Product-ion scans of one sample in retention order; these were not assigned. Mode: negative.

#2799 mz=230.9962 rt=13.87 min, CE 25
mz,height
202.0788,100
187.0062,14
202.1012,11
202.0441,5
202.1074,5
100.9331,3
202.1196,3

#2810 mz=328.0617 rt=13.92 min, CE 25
mz,height
202.0788,100
216.0095,24
202.1010,10
202.8884,4
202.0317,4
202.1079,4
99.9254,4
202.1134,3

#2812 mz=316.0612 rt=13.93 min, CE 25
mz,height
202.0788,100
229.0170,26
272.0721,20
316.0617,14
202.1011,10
185.9985,9
202.0500,8
243.0326,3
202.1143,3
202.8888,3
187.0062,2
87.9251,2

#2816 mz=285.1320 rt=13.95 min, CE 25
mz,height
202.0788,100
131.0711,19
202.1012,10
202.0498,9
285.1323,4
202.8871,2
202.1139,2
85.0656,2

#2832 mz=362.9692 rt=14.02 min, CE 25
mz,height
202.0788,100
168.9893,15
318.9800,14
202.1009,9
202.0501,8
202.0444,5
118.9922,4
202.1075,4
202.8887,3

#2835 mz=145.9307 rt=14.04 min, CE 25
mz,height
101.0607,100
83.0499,85

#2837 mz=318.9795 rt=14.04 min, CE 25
mz,height
202.0788,100
168.9893,66
318.9797,43
118.9923,25
202.1011,13
202.1075,5
202.8878,3

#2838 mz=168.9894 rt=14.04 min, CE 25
mz,height
168.9893,100
125.0979,4
83.0431,3
104.1108,3

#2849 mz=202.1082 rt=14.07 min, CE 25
mz,height
202.1078,100
150.9364,29
130.0873,23
150.9425,18
84.0313,14
164.9922,14
58.9395,14

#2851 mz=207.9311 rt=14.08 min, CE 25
mz,height
202.0788,100
202.1011,10
101.9406,6
202.1075,4
145.9307,4
202.1196,3
117.9354,2
179.9364,2
201.0712,2
202.1964,2

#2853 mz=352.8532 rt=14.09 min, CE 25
mz,height
202.0788,100
202.1011,10
146.9385,4
202.1075,4
202.1135,3
174.8787,3
202.0430,3
102.9486,3
202.8885,2

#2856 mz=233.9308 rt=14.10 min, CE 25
mz,height
202.0788,100
202.1012,10
99.9452,4
202.0384,4
143.9352,4
202.1139,2
150.9341,2
150.9403,2
202.8888,2
150.9065,2

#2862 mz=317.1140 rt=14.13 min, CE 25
mz,height
202.0788,100
202.1012,12
136.0766,7
202.1074,4
202.0432,4
136.0402,4
255.1143,4
317.1143,4
273.1251,3
202.8871,3
138.0558,2
202.0389,2

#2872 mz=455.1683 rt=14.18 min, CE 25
mz,height
202.0788,100
331.0923,12
202.1010,10
166.0132,5
202.1074,5
202.0442,4
202.8880,3
165.0055,2
125.0228,2

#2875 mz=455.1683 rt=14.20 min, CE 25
mz,height
202.0788,100
455.1696,13
202.1012,10
331.0924,10
202.0501,9
202.1139,4
166.0131,3
202.8875,3
332.0953,3
202.1078,3

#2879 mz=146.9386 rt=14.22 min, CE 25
mz,height
102.9485,100
59.0134,82
58.9586,67
85.0293,61
70.0681,57
60.9137,52

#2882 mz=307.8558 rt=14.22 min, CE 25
mz,height
202.0788,100
202.1012,11
202.0498,7
202.0448,4
217.8605,3
202.1146,2
189.8657,2
235.8718,2

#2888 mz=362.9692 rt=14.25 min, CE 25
mz,height
202.0788,100
168.9893,18
318.9801,14
202.1011,10
202.0502,7
118.9923,6
202.1074,4
202.8887,4
202.1141,2

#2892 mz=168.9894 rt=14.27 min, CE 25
mz,height
168.9893,100
161.5693,3
110.6951,3
59.4081,3
60.7864,3
164.5701,3
91.4550,3
57.5278,3
82.0749,3
165.7577,3
74.7655,3
105.4586,3
129.6643,2
131.1581,2

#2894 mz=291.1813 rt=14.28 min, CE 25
mz,height
202.0788,100
291.1817,16
202.1011,9
202.1081,5
202.0432,5
129.0919,3
202.8892,2

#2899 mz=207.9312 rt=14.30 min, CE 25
mz,height
202.0788,100
101.9407,10
202.1010,10
145.9308,8
202.0442,6
202.1075,5
117.9356,5
202.0503,4
202.1191,2
87.9249,2

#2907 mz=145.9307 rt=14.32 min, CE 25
mz,height
83.0500,100
101.0606,93
126.7182,46
139.7684,43
65.7186,43
84.1404,42
105.4801,39

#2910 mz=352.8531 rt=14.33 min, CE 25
mz,height
202.0788,100
202.1011,10
202.0502,9
146.9384,5
202.1140,4
202.0390,4
102.9484,4
218.0429,3
202.1075,3
218.8687,3
174.8787,3
324.0333,2
150.9383,2

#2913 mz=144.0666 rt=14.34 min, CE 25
mz,height
144.0665,100
100.9336,19

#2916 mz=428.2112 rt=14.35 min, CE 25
mz,height
202.0788,100
202.1011,9
202.0500,7
202.1074,4
202.1136,3
202.8879,2

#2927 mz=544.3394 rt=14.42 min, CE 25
mz,height
202.0788,100
202.1009,9
202.0439,6
202.1077,4

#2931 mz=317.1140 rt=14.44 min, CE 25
mz,height
202.0788,100
255.1142,15
202.1010,10
202.1074,5
240.0908,2
273.1254,2

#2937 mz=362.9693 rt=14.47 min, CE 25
mz,height
202.0788,100
168.9893,22
318.9801,19
202.1010,9
118.9923,6
202.1136,4
202.1079,3
202.8871,2

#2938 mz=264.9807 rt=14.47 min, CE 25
mz,height
202.0788,100
220.9907,14
202.1011,11
202.1074,4
100.9332,4
202.0431,3
202.1131,3
202.8869,3
202.0389,2

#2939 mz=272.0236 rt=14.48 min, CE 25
mz,height
202.0788,100
156.0124,27
202.1013,11
202.0383,4
181.9917,4
202.1137,3
228.0336,3
202.8887,3

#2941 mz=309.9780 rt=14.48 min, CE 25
mz,height
202.0788,100
145.9306,30
101.9407,18
202.1012,10
202.0498,9
202.1142,4

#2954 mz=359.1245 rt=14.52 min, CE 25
mz,height
202.0788,100
202.1012,11
315.1355,7
359.1245,3
202.8873,3
202.1138,3

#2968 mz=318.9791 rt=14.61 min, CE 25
mz,height
202.0788,100
168.9893,80
318.9798,53
118.9923,32
257.1298,26
202.1011,11
202.1075,6
202.1196,2
275.1407,2

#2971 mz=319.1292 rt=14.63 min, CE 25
mz,height
202.0788,100
168.9893,95
118.9924,33
257.1298,33
202.1011,12
202.1075,5
202.1135,4
202.0390,3
275.1405,3
202.8875,2
169.9929,2
228.0903,2
136.0766,2

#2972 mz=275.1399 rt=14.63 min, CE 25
mz,height
202.0788,100
202.1011,11
202.0501,9
257.1300,5
202.8881,4
202.1139,4
150.9404,2

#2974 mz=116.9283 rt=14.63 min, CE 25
mz,height
116.9282,100
99.9255,49
73.0291,16
71.0499,2

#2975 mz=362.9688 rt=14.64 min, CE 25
mz,height
202.0788,100
168.9893,19
318.9800,16
202.1011,10
118.9922,5
202.1137,3

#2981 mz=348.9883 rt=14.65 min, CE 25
mz,height
202.0788,100
145.9306,22
101.9406,17
202.1013,9
202.0499,8
202.1138,3
202.8889,2
201.0718,2

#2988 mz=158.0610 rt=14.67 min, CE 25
mz,height
158.0610,100
130.0660,88
128.0506,60
114.0923,39
81.8827,34
113.0607,34
132.1741,32

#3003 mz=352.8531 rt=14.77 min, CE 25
mz,height
202.0788,100
202.1012,10
146.9385,4
324.0337,4
102.9485,3
202.1137,3
202.8868,3
150.9152,2
174.8789,2
236.8790,2

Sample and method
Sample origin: Homo sapiens
Mass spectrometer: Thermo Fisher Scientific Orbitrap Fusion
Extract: methanol
Clinical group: maternal vitamin D sufficient (25-D >45 ng/mL)
Material: infant stool
This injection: chromatography: Reversed phase; Phenomenex Luna C18 (100 mm x 1 mm, 3-micron, 100 angstrom Pore); sample source: Infant Stool MS Ionization; vitamin d status: High
Dataset: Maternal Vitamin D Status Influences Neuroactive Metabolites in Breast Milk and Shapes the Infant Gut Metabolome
